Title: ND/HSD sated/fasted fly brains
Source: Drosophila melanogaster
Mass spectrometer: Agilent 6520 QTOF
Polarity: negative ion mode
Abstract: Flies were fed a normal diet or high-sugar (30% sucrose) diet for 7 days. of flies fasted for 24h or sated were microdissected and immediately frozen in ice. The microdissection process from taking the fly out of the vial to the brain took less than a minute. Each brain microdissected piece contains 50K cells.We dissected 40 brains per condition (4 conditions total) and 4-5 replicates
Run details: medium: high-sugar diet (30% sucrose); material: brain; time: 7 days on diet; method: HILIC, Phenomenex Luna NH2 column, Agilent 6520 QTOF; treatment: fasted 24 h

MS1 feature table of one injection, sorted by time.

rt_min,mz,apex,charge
32.49,121.028,9.6e2,-
32.51,656.793,7.0e2,-
32.52,235.184,7.2e2,-
32.54,415.874,7.7e2,-
32.56,417.077,9.3e2,-
32.56,150.941,6.4e2,-
32.62,274.884,1.0e3,-
32.62,233.046,8.8e2,-
32.62,399.864,6.5e2,-
32.64,253.018,9.6e2,-
32.66,723.982,1.3e3,2
32.69,638.777,6.8e2,-
32.71,150.936,8.3e2,-
32.71,330.912,7.5e2,-
32.72,356.996,1.1e3,-
32.74,370.870,1.0e3,-
32.74,134.971,7.6e2,-
32.74,287.911,7.3e2,-
32.76,270.881,1.5e3,-
32.76,129.092,6.5e2,-
32.77,253.021,9.9e2,-
32.77,430.831,7.8e2,-
32.77,533.812,7.6e2,-
32.81,235.181,1.0e3,-
32.81,260.920,7.4e2,-
32.82,177.043,1.1e3,-
32.82,1031.981,7.9e2,-
32.82,727.994,6.5e2,-
32.84,259.921,1.1e3,-
32.84,370.866,1.0e3,-
32.84,458.830,8.7e2,-
32.84,520.847,7.8e2,-
32.84,416.871,6.7e2,-
32.87,233.043,1.1e3,-
32.89,275.107,6.6e2,-
32.91,579.817,9.6e2,-
32.91,138.937,8.3e2,-
32.91,577.819,7.8e2,-
32.91,417.075,7.3e2,-
32.92,285.047,1.3e3,-
32.92,287.914,7.1e2,-
32.94,552.818,8.6e2,-
32.94,152.933,7.3e2,-
32.96,380.905,1.0e3,-
32.96,214.913,8.9e2,-
32.96,141.018,7.5e2,-
32.97,199.171,8.1e2,-
32.99,807.991,6.8e2,-
33.01,370.868,1.2e3,-
33.01,138.941,7.0e2,-
33.02,285.099,1.8e3,-
33.02,430.833,6.5e2,-
33.04,330.916,1.0e3,-
33.04,186.972,9.7e2,-
33.04,141.015,8.7e2,-
33.06,958.972,1.1e3,-
33.06,137.936,7.2e2,-
33.06,413.875,6.8e2,-
33.06,706.996,6.4e2,-
33.07,171.138,1.5e3,-
33.07,152.929,8.8e2,-
33.07,1016.987,7.6e2,1
33.07,724.477,7.6e2,-
33.07,176.928,7.3e2,-
33.09,193.054,1.1e3,-
33.09,356.994,1.1e3,-
33.09,536.805,1.0e3,-
33.09,294.892,6.8e2,-
33.11,310.899,1.8e3,-
33.11,293.890,1.0e3,-
33.12,358.879,9.4e2,-
33.14,214.913,1.0e3,-
33.16,270.880,1.6e3,-
33.17,318.888,1.2e3,-
33.17,314.903,8.8e2,-
33.19,115.077,1.2e3,-
33.19,439.874,1.0e3,-
33.19,227.200,8.2e2,-
33.21,294.888,7.9e2,-
33.22,257.924,1.4e3,-
33.22,536.808,9.5e2,-
33.22,311.908,7.0e2,-
33.22,173.077,6.6e2,-
33.24,457.831,1.1e3,-
33.24,59.015,9.5e2,-
33.24,177.039,9.4e2,-
33.24,260.918,7.2e2,-
33.26,288.909,1.9e3,-
33.26,234.922,1.5e3,-
33.26,352.858,1.4e3,-
33.26,193.054,1.4e3,-
33.26,186.974,1.4e3,-
33.26,150.934,9.7e2,-
33.26,212.911,8.5e2,-
33.26,129.091,7.8e2,-
33.27,233.924,1.7e3,-
33.27,285.047,1.3e3,-
33.27,233.047,9.4e2,-
33.29,270.881,1.9e3,-
33.29,724.487,6.9e2,-
33.31,656.792,8.0e2,-
33.31,263.042,7.0e2,-
33.31,121.033,6.8e2,-
33.32,274.880,1.4e3,-
33.32,120.038,1.2e3,-
33.34,209.069,8.3e2,-
33.36,415.877,7.7e2,-
33.39,311.903,6.6e2,-
33.44,517.852,1.0e3,-
33.44,638.778,6.7e2,1
33.47,134.973,7.4e2,-
33.47,339.900,7.2e2,-
33.47,330.915,6.8e2,-
33.47,174.058,6.4e2,-
33.49,606.002,7.1e2,-
33.49,706.993,6.8e2,-
33.52,194.938,1.7e3,-
33.52,374.853,9.1e2,-
33.52,807.989,6.5e2,-
33.54,253.019,1.1e3,-
33.54,364.888,8.9e2,-
33.54,261.057,6.8e2,-
33.54,168.962,6.8e2,-
33.59,257.922,1.1e3,-
33.59,227.203,8.0e2,-
33.59,1042.042,7.7e2,-
33.59,209.936,6.5e2,-
33.62,155.949,1.7e3,-
33.62,448.988,6.5e2,-
33.64,287.911,7.4e2,-
33.64,294.890,7.2e2,-
33.66,969.001,8.8e2,-
33.66,710.478,7.2e2,-
33.67,233.045,1.2e3,-
33.69,171.141,1.0e3,-
33.69,260.920,7.5e2,-
33.69,536.804,7.4e2,-
33.69,354.858,7.0e2,-
33.72,152.932,8.0e2,-
33.72,199.168,7.0e2,-
33.76,227.201,7.1e2,-
33.77,177.041,1.0e3,-
33.77,579.816,6.9e2,-
33.81,380.904,9.5e2,-
33.81,656.791,7.5e2,-
33.82,208.069,1.7e3,-
33.82,727.991,6.5e2,-
33.84,98.952,7.5e2,-
33.84,723.474,6.4e2,-
33.86,710.971,8.3e2,-
33.86,439.874,6.3e2,-
33.87,358.879,8.8e2,-
33.89,195.031,6.9e2,-
33.89,374.852,6.3e2,-
33.91,274.880,1.1e3,-
33.91,968.996,7.3e2,-
33.92,194.937,1.6e3,-
33.92,234.924,1.2e3,-
33.97,519.849,7.0e2,-
33.99,260.918,8.0e2,-
34.01,194.940,1.4e3,-
34.01,458.829,8.0e2,-
34.01,969.006,7.1e2,-
34.02,724.484,6.6e2,-
34.04,710.472,8.0e2,-
34.09,691.976,1.3e3,-
34.09,330.915,8.6e2,-
34.09,235.181,8.2e2,-
34.11,194.903,6.9e2,-
34.12,415.876,6.8e2,-
34.19,533.814,6.5e2,-
34.21,968.999,1.4e3,-
34.21,958.973,1.1e3,-
34.21,1042.040,1.1e3,-
34.21,261.058,7.4e2,-
34.21,807.988,7.3e2,-
34.21,141.016,6.7e2,-
34.21,881.026,6.4e2,-
34.24,212.913,7.7e2,-
34.29,253.022,6.7e2,-
34.32,706.997,7.2e2,-
34.34,208.072,1.8e3,-
34.34,156.948,1.2e3,-
34.34,380.906,8.3e2,-
34.34,430.833,6.6e2,-
34.36,259.923,8.5e2,-
34.36,413.874,6.7e2,-
34.36,227.199,6.6e2,-
34.37,150.935,8.7e2,-
34.39,234.921,9.9e2,-
34.39,174.058,6.9e2,-
34.42,518.849,1.3e3,-
34.42,293.889,7.8e2,-
34.42,115.076,6.8e2,-
34.44,272.882,7.0e2,-
34.46,414.870,1.5e3,-
34.46,259.920,8.9e2,-
34.47,354.855,7.5e2,-
34.49,129.092,7.0e2,-
34.54,257.924,1.0e3,-
